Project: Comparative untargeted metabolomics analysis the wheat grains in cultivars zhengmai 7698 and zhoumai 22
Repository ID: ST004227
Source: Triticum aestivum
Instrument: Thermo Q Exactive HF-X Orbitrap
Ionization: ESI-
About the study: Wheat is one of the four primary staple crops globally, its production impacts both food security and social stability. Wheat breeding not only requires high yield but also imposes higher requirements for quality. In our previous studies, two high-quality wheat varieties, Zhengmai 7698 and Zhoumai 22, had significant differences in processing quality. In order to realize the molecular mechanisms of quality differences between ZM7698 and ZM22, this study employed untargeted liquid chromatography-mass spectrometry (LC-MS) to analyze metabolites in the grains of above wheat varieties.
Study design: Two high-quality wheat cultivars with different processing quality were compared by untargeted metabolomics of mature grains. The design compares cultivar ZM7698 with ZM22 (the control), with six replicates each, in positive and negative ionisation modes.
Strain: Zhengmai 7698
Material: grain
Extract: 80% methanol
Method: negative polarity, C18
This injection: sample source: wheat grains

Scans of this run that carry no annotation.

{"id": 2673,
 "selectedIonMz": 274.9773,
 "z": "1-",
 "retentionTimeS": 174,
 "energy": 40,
 "data": [[217.0445, 1000], [139.0001, 761], [206.9903, 546], [217.0189, 307]]}

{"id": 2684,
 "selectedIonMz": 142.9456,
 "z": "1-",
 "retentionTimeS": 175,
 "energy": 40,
 "data": [[117.1968, 1000], [80.5128, 820], [55.2513, 819]]}

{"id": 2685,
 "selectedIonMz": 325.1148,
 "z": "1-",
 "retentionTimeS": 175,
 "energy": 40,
 "data": [[181.0731, 1000], [325.1155, 891], [301.0082, 601], [300.9746, 454], [132.8963, 329], [59.0127, 320], [81.9520, 304], [100.8963, 292], [101.0823, 285], [69.0985, 265]]}

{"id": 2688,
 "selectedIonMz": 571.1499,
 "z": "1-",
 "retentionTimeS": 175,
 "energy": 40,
 "data": [[300.9825, 1000], [503.1703, 698], [419.6901, 561], [516.9196, 533], [382.3398, 532], [136.1269, 519], [64.9223, 474]]}

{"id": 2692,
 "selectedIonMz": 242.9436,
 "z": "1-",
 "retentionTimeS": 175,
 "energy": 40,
 "data": [[174.9557, 1000], [146.9605, 737], [118.9655, 178], [87.0084, 48], [111.9128, 32]]}

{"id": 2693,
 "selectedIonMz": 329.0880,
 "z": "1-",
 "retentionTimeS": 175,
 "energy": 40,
 "data": [[300.9961, 1000], [61.9877, 809], [239.8716, 451], [279.1409, 385], [66.0174, 352]]}

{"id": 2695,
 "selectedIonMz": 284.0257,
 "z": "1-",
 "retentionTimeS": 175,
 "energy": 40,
 "data": [[216.0021, 1000], [256.0346, 416], [98.9562, 155], [114.9513, 145], [228.0350, 115], [260.2834, 93]]}

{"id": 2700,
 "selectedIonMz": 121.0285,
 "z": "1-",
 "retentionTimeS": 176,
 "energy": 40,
 "data": [[121.0286, 1000], [62.4509, 157], [115.0997, 87], [65.3048, 79], [118.2308, 79], [106.2807, 76], [75.5322, 71]]}

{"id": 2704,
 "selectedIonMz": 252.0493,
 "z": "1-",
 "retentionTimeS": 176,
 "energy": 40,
 "data": [[252.0507, 1000], [208.0616, 779], [205.1530, 706], [64.9556, 665], [127.8359, 645], [96.0019, 634]]}

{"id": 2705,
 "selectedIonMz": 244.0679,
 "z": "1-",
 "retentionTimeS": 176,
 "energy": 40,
 "data": [[244.0708, 1000], [216.0749, 857], [152.0706, 354]]}

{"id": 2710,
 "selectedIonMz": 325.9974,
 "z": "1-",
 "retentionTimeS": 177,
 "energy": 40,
 "data": [[215.9683, 1000], [279.9958, 784], [215.9949, 675], [298.0064, 573], [300.9991, 505], [252.0006, 478], [189.9966, 374], [209.7915, 172]]}

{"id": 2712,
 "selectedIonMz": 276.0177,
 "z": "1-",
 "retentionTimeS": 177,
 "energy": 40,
 "data": [[186.0216, 1000], [248.0230, 684], [218.0353, 308], [102.9486, 249], [230.0150, 224], [218.0087, 201], [232.0288, 120], [103.9194, 101], [181.8979, 101], [204.0338, 95], [229.8767, 89], [276.0196, 77], [196.9517, 71]]}

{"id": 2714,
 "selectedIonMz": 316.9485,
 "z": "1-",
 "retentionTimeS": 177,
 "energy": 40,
 "data": [[112.9847, 1000], [301.0027, 369], [136.9099, 276], [169.1893, 174], [129.9701, 166], [73.0695, 153]]}

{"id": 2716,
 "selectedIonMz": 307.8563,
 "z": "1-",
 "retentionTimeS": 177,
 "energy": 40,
 "data": [[219.9332, 1000], [219.9073, 626], [300.9881, 478], [87.0083, 408], [87.9247, 304], [201.9184, 294], [265.7157, 253]]}

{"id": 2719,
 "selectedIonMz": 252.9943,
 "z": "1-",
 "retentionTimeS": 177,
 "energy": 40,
 "data": [[217.1429, 1000], [93.0346, 709], [110.0138, 690], [233.0826, 651]]}

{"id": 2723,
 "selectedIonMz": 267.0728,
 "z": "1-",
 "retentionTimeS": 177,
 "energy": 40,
 "data": [[215.8865, 1000], [267.0721, 596], [135.0319, 415], [113.0244, 234], [151.0262, 184], [134.0472, 164], [138.0627, 133], [135.0507, 133], [198.9384, 127], [142.9467, 118], [85.0291, 106]]}

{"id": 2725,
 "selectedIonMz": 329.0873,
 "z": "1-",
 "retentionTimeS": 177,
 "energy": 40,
 "data": [[220.2377, 1000], [198.9382, 315], [300.9986, 255], [167.0358, 218], [59.0132, 209], [237.9880, 201], [172.9859, 190]]}

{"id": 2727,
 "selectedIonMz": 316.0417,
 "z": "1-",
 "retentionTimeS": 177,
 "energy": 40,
 "data": [[300.9926, 1000], [180.0679, 457], [202.0490, 278], [279.1505, 222], [154.8801, 216], [78.0960, 216], [108.0428, 207], [152.8260, 196]]}

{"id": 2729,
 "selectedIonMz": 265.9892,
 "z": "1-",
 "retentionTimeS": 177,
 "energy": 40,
 "data": [[134.0463, 1000], [219.8452, 362], [150.0432, 261], [219.9118, 213], [219.9859, 165], [133.0164, 132], [219.9379, 126], [237.9976, 77], [200.0806, 65]]}

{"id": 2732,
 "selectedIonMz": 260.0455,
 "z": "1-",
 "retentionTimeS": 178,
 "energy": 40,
 "data": [[260.0489, 1000], [130.0877, 859], [232.0530, 345], [221.8436, 297], [230.0357, 286], [180.0667, 262], [178.8066, 232], [202.0508, 213], [154.1222, 209], [71.8919, 205], [57.0070, 198], [191.9487, 191]]}

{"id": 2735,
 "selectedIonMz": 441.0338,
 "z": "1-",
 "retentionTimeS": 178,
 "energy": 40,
 "data": [[301.0023, 1000], [289.7937, 712], [316.0461, 639], [66.0514, 488]]}

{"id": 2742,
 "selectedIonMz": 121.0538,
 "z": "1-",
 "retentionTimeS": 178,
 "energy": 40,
 "data": [[62.3636, 1000], [106.2917, 927], [96.5620, 908], [112.5866, 888], [99.6739, 857], [50.4735, 818]]}

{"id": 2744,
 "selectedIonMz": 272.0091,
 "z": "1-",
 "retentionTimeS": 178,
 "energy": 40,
 "data": [[226.0061, 1000], [124.1554, 372], [124.0403, 362], [203.9922, 352]]}

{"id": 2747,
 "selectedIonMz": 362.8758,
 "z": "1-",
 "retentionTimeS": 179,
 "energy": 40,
 "data": [[295.1089, 1000], [215.1277, 480], [300.9952, 389], [215.0779, 366], [215.0640, 341], [159.9289, 256], [139.1581, 245]]}

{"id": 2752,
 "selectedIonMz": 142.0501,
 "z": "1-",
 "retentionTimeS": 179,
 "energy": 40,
 "data": [[120.4249, 1000], [133.2478, 926], [70.2659, 883], [85.9937, 873], [75.7542, 838], [77.5642, 800], [85.3001, 795]]}

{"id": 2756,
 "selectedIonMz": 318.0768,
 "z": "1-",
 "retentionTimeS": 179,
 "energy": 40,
 "data": [[219.9222, 1000], [128.0357, 651], [300.9861, 333], [281.8561, 209], [174.0251, 185], [53.9822, 144]]}

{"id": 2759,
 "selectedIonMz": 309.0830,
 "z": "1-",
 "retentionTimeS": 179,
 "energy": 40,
 "data": [[59.0128, 1000], [146.0821, 1000], [309.0827, 900], [300.9762, 506], [107.9011, 498], [217.1209, 492], [252.9482, 480], [118.9782, 473], [298.7766, 470], [134.0544, 427], [66.0186, 417]]}

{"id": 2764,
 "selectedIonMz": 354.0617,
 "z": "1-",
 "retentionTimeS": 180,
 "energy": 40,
 "data": [[221.6068, 1000], [215.2168, 910], [221.6304, 675], [118.8208, 344], [83.1575, 305], [74.7899, 302]]}

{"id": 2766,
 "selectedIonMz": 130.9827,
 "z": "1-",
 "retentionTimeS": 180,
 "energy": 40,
 "data": [[62.4166, 1000], [74.0378, 601], [98.9693, 547]]}

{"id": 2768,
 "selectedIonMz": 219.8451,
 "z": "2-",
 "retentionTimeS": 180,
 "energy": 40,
 "data": [[219.8452, 1000], [157.0774, 185], [300.9985, 164], [368.5316, 103], [222.1624, 96], [99.6726, 91], [77.1598, 88], [184.8764, 88], [56.7452, 82], [128.8330, 79]]}

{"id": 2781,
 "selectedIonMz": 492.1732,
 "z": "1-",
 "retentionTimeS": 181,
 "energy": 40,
 "data": [[213.8252, 1000], [213.8721, 950], [492.1763, 565], [364.7214, 331], [301.0001, 328], [123.0711, 288]]}

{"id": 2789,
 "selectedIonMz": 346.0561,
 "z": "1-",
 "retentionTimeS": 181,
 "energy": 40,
 "data": [[78.9581, 1000], [346.0596, 717], [300.9934, 577], [96.9690, 288], [129.0663, 179], [52.0613, 146]]}

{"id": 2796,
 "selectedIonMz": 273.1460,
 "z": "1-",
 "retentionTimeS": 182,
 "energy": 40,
 "data": [[215.9502, 1000], [227.0696, 333], [228.9837, 145], [72.0523, 121], [103.9207, 114]]}

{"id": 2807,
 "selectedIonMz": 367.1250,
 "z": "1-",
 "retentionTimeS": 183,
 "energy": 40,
 "data": [[367.1290, 1000], [301.0067, 943], [58.0223, 641], [300.9717, 624]]}

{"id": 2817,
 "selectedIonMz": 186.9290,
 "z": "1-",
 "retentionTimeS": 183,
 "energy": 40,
 "data": [[125.0960, 1000], [186.9308, 490], [158.8941, 422], [142.9412, 333], [144.0458, 302], [78.9584, 295], [142.8977, 277], [118.9422, 250], [130.9226, 201], [99.9252, 162], [130.1273, 133], [78.0748, 132]]}

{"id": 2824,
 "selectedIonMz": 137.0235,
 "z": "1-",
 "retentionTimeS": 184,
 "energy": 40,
 "data": [[64.5837, 1000], [54.5903, 972], [94.0454, 788], [101.8919, 781]]}

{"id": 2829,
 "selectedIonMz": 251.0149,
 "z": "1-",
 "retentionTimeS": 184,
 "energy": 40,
 "data": [[217.0224, 1000], [183.0282, 305], [216.9971, 281], [137.0222, 248], [222.9215, 181], [207.9678, 178], [122.1105, 146]]}

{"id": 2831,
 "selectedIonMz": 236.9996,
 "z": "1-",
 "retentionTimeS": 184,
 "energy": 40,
 "data": [[120.9951, 1000], [115.0040, 946], [169.0127, 349], [132.9912, 335], [101.9068, 204]]}

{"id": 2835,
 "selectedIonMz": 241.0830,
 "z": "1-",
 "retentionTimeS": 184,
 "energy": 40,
 "data": [[150.9149, 1000], [214.9826, 874], [173.0450, 872], [212.9185, 538], [241.0831, 507], [215.0089, 315], [168.9273, 307], [194.9067, 287], [113.0244, 271], [212.8952, 210], [104.9541, 128], [132.9055, 114], [62.0645, 113], [55.0577, 105]]}

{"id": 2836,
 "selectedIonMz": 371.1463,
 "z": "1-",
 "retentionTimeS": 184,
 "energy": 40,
 "data": [[150.0550, 1000], [353.1411, 780], [214.9565, 346], [215.0114, 334], [122.0606, 318], [319.9792, 208], [298.3323, 202], [300.9619, 187], [300.9785, 183]]}

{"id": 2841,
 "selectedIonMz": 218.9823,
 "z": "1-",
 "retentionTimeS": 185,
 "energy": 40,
 "data": [[157.0765, 1000], [89.0239, 528], [190.9893, 475], [154.9478, 356], [172.9600, 344], [172.9780, 316], [170.9617, 290], [135.0067, 280], [144.0466, 188], [161.0459, 166]]}

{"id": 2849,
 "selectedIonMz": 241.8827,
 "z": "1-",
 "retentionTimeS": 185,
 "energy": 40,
 "data": [[78.9579, 1000], [197.9879, 588], [168.0439, 238], [218.1699, 197], [169.1352, 192], [72.0876, 177], [151.9152, 174], [60.0620, 166]]}

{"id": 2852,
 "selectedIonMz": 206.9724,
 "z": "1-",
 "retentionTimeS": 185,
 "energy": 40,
 "data": [[162.9822, 1000], [118.9920, 632], [206.9721, 475], [161.0449, 147], [75.0021, 118], [92.9954, 48], [73.0287, 37], [139.0017, 36], [162.9597, 25], [59.0130, 20], [177.0204, 20], [192.0445, 19], [95.8809, 17], [163.0251, 17]]}

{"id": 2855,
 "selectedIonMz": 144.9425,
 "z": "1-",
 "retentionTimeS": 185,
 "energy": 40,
 "data": [[62.4685, 1000], [99.5098, 514], [121.6985, 472], [99.5184, 412], [97.7862, 394], [98.7079, 392], [71.7888, 391], [73.7980, 378], [63.7433, 358], [107.7623, 352]]}

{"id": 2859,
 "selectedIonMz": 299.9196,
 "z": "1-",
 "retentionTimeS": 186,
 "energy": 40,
 "data": [[217.0830, 1000], [217.1097, 514], [187.9428, 279], [116.9287, 277], [231.9326, 263], [190.0045, 210], [188.1452, 198], [55.0512, 194], [76.9317, 191]]}

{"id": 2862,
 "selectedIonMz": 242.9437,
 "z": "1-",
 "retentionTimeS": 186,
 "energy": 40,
 "data": [[174.9554, 1000], [146.9602, 764], [214.1299, 484], [118.9655, 159], [159.0021, 39], [87.0080, 33]]}

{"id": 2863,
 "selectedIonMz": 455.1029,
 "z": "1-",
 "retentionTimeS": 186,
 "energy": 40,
 "data": [[112.9856, 1000], [300.9929, 376], [396.9469, 274], [70.0849, 251], [57.0204, 243], [216.8950, 242], [232.8033, 235]]}

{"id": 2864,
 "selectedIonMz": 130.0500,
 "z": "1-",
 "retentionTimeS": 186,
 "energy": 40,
 "data": [[62.3770, 1000], [51.4977, 741], [128.4754, 708], [55.5432, 688]]}

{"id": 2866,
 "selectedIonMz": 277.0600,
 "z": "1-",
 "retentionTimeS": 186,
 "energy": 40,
 "data": [[217.1837, 1000], [217.2091, 390], [187.0266, 281], [54.0237, 168], [158.1664, 158], [162.0920, 143]]}

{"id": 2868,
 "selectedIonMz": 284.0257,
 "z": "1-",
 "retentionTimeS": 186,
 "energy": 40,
 "data": [[256.0349, 1000], [114.9516, 559], [142.9466, 351], [135.1373, 288]]}

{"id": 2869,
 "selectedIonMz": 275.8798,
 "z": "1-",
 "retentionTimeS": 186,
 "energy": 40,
 "data": [[186.0219, 1000], [248.0227, 668], [102.9487, 213], [230.0151, 179], [232.0284, 113], [181.8982, 112], [103.9198, 103], [229.8775, 97], [79.0894, 74], [204.0338, 71], [59.8923, 58]]}

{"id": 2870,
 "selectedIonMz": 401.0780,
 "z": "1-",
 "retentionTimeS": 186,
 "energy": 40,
 "data": [[300.9821, 1000], [135.0309, 584], [102.9852, 524], [401.0836, 510], [309.2708, 454], [176.9346, 434], [95.9692, 427], [85.0729, 427], [94.0599, 420]]}

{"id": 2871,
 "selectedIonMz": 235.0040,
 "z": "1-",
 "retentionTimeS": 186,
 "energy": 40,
 "data": [[221.6075, 1000], [221.6306, 622], [151.0009, 404], [217.0608, 392], [83.2565, 362], [88.3003, 354], [217.6565, 353]]}

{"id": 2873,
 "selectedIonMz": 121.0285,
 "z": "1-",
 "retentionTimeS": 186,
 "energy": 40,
 "data": [[121.0285, 1000], [62.4516, 87], [62.4487, 84], [74.9658, 71], [56.6421, 68], [60.6553, 65], [66.2370, 60]]}

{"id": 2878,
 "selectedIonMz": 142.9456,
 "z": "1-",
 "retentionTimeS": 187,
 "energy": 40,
 "data": [[62.3680, 1000], [139.1164, 870], [118.9687, 851], [86.5360, 782], [58.9159, 734]]}

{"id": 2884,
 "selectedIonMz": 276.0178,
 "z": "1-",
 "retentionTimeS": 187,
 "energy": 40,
 "data": [[186.0219, 1000], [248.0228, 750], [102.9487, 269], [230.0155, 178], [276.0215, 148], [181.8983, 143], [232.0281, 125], [130.0878, 123], [103.9203, 121], [204.0344, 99], [263.9167, 74], [260.9479, 70]]}

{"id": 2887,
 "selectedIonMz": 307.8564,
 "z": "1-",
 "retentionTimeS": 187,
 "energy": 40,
 "data": [[300.9872, 1000], [87.0080, 387], [175.8519, 196], [215.9308, 191], [159.1212, 165], [116.0843, 165], [66.9383, 163], [123.9082, 156]]}

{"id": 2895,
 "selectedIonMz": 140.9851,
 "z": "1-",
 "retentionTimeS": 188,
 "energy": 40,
 "data": [[62.3937, 1000], [71.7189, 594], [59.3480, 544], [106.8776, 537]]}

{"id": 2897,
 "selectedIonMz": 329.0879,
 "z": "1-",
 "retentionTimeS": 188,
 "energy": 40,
 "data": [[300.9992, 1000], [61.9875, 873], [142.9466, 730], [167.0352, 642], [98.9561, 604], [119.0341, 588], [211.9673, 564]]}

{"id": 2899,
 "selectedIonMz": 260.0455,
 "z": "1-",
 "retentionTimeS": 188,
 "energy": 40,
 "data": [[260.0459, 1000], [130.0879, 696], [230.0385, 295], [232.0524, 277], [215.9753, 254], [221.8425, 194], [248.7878, 194]]}

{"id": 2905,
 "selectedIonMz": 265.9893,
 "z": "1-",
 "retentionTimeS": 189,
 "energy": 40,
 "data": [[134.0463, 1000], [150.0411, 232], [219.8455, 214], [219.9863, 156], [237.9966, 42], [76.9138, 40]]}

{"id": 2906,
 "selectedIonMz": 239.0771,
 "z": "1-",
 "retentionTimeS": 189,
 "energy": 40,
 "data": [[102.9566, 1000], [210.8965, 786], [88.8953, 418], [116.9897, 374], [164.0646, 348]]}

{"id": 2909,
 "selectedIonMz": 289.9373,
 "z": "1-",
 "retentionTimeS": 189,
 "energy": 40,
 "data": [[220.2245, 1000], [220.2502, 704], [161.9640, 325], [143.9570, 314], [115.0662, 301], [124.9891, 293], [70.9535, 284], [152.2010, 258]]}

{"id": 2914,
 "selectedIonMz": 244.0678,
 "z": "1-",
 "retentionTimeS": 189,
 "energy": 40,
 "data": [[244.0695, 1000], [216.0752, 882], [130.0874, 590], [175.9600, 535]]}

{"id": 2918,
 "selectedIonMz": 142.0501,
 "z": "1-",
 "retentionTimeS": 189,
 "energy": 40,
 "data": [[62.3558, 1000], [107.3682, 782], [55.2025, 673], [75.5124, 657], [102.0053, 654], [100.8558, 634]]}

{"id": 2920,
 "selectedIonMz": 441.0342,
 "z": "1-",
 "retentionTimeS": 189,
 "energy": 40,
 "data": [[300.9825, 1000], [427.0214, 638], [148.0237, 536], [259.7204, 535], [75.9060, 528], [175.9956, 508], [183.0966, 496]]}

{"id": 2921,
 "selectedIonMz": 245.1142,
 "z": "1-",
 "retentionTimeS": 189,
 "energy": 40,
 "data": [[129.1031, 1000], [245.1152, 945], [152.9964, 771], [95.0009, 673]]}

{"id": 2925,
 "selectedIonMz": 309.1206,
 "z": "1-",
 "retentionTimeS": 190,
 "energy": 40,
 "data": [[309.1207, 1000], [59.0130, 684], [146.0825, 391], [300.9704, 346], [53.9344, 339], [301.0064, 306], [178.9802, 267], [60.9071, 261], [56.9612, 236]]}

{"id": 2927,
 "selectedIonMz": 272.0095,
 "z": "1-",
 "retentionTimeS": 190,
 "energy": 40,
 "data": [[215.0878, 1000], [226.0034, 656], [215.1148, 623], [243.8664, 203], [232.1438, 159], [198.0127, 157], [79.9108, 154], [221.9309, 144], [114.1519, 135], [198.2069, 134]]}

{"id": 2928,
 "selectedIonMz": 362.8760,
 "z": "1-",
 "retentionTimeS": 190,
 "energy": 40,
 "data": [[295.1080, 1000], [300.9894, 838], [99.9252, 558], [75.9995, 461], [59.0130, 448], [114.8391, 428], [158.9789, 428], [248.9551, 426], [89.0235, 396], [106.9444, 390]]}

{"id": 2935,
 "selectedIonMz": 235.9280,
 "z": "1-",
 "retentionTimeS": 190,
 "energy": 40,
 "data": [[120.9969, 1000], [132.9910, 537], [115.0029, 490], [103.9197, 400], [152.9964, 293], [167.0892, 276], [68.9958, 263]]}

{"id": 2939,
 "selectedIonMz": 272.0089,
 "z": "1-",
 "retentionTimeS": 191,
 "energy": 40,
 "data": [[226.0066, 1000], [218.9824, 922], [219.0083, 678], [204.0907, 307], [76.0995, 276], [87.0188, 269], [60.9511, 253]]}

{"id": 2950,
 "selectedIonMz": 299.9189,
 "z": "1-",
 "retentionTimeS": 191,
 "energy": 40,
 "data": [[187.9421, 1000], [126.0067, 501], [77.0116, 470], [73.9946, 438]]}

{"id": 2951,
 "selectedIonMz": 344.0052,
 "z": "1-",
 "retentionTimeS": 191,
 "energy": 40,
 "data": [[300.9998, 1000], [170.0936, 815], [68.9585, 630]]}

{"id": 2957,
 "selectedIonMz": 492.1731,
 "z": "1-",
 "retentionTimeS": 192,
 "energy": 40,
 "data": [[213.8656, 1000], [213.8497, 976], [150.0563, 819], [213.8051, 618], [474.1703, 481], [213.9119, 404], [56.9860, 337], [126.1510, 325]]}

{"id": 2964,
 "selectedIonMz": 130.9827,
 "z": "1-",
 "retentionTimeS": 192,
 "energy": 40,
 "data": [[60.3525, 1000]]}

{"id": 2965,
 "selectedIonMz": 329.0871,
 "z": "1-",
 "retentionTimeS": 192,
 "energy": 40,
 "data": [[300.9794, 1000], [61.9875, 910], [301.0150, 616], [59.0129, 600], [167.0362, 533], [55.9143, 433], [162.0625, 418], [72.0233, 391], [200.0044, 357], [79.9176, 348]]}

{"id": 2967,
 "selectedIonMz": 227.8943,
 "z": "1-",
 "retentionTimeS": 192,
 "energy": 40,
 "data": [[221.6070, 1000], [221.6292, 473], [83.8883, 398], [56.8212, 372], [85.2146, 334], [53.4533, 323], [109.5465, 317]]}

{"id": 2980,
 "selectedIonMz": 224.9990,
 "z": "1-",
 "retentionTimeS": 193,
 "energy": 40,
 "data": [[89.0239, 1000], [179.0576, 773], [59.0130, 720], [225.0021, 540], [71.0129, 436], [140.9975, 381], [92.9947, 311], [149.0463, 263]]}

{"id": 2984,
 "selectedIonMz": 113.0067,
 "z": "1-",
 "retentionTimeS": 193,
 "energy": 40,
 "data": [[58.7160, 1000], [105.0865, 901], [56.9539, 805]]}

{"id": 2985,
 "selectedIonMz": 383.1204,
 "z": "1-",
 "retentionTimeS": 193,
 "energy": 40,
 "data": [[218.0650, 1000], [300.9904, 317], [218.0900, 264], [106.1471, 148], [89.0182, 139], [58.9532, 139], [77.0738, 137]]}

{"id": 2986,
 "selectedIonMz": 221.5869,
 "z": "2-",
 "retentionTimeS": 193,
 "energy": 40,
 "data": [[192.9287, 1000], [174.9205, 438], [206.0234, 270], [218.0480, 220], [101.0246, 191], [176.9349, 176], [165.1357, 172], [169.5080, 165], [202.9133, 161], [287.1686, 156], [196.7166, 143], [184.8813, 140], [81.4125, 138], [57.3225, 136]]}

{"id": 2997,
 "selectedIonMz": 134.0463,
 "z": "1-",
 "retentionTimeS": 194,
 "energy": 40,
 "data": [[134.0472, 1000], [54.6784, 813], [50.8543, 756], [101.6148, 743]]}

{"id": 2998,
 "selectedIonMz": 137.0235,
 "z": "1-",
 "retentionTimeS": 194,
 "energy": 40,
 "data": [[121.5747, 1000]]}

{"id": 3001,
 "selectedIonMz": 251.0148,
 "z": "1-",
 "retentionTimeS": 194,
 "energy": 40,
 "data": [[183.0296, 1000], [219.2599, 820], [219.2351, 702], [59.0131, 420], [94.8885, 348], [233.1053, 322], [110.1324, 300], [128.0483, 283]]}

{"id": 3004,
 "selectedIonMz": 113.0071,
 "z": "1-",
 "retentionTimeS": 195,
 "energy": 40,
 "data": [[51.9216, 1000], [69.1023, 940], [72.9980, 917], [57.0549, 898], [106.1446, 890], [103.9434, 801], [74.8729, 785], [92.9445, 784], [68.9585, 761], [108.9078, 742], [100.0514, 735]]}

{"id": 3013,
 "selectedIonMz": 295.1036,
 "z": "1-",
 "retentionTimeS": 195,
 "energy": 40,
 "data": [[295.1036, 1000], [59.0127, 401], [89.0232, 262], [71.0127, 151], [119.0340, 129], [101.0243, 110], [113.0246, 103], [158.9796, 49], [130.9837, 32], [85.0290, 32], [194.2309, 25]]}

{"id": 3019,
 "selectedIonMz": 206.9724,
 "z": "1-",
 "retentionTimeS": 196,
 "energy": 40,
 "data": [[162.9822, 1000], [118.9920, 602], [206.9722, 465], [161.0447, 145], [75.0020, 143], [73.0289, 39], [92.9953, 35], [162.9601, 27], [59.0131, 26], [139.0013, 25], [163.0255, 21], [71.0132, 20], [101.0240, 19]]}

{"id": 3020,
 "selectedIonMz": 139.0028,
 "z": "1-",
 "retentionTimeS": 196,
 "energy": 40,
 "data": [[62.4695, 1000], [64.5807, 965], [55.6419, 884], [57.2144, 881], [107.2405, 851]]}

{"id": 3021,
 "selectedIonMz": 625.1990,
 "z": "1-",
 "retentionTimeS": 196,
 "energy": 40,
 "data": [[300.9742, 1000], [301.0135, 806], [471.0485, 439], [296.0312, 390], [140.0527, 341]]}

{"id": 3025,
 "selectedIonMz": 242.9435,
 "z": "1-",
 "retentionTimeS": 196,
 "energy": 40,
 "data": [[174.9556, 1000], [146.9605, 646], [214.1294, 477], [118.9665, 120], [112.8915, 29], [235.1085, 29]]}
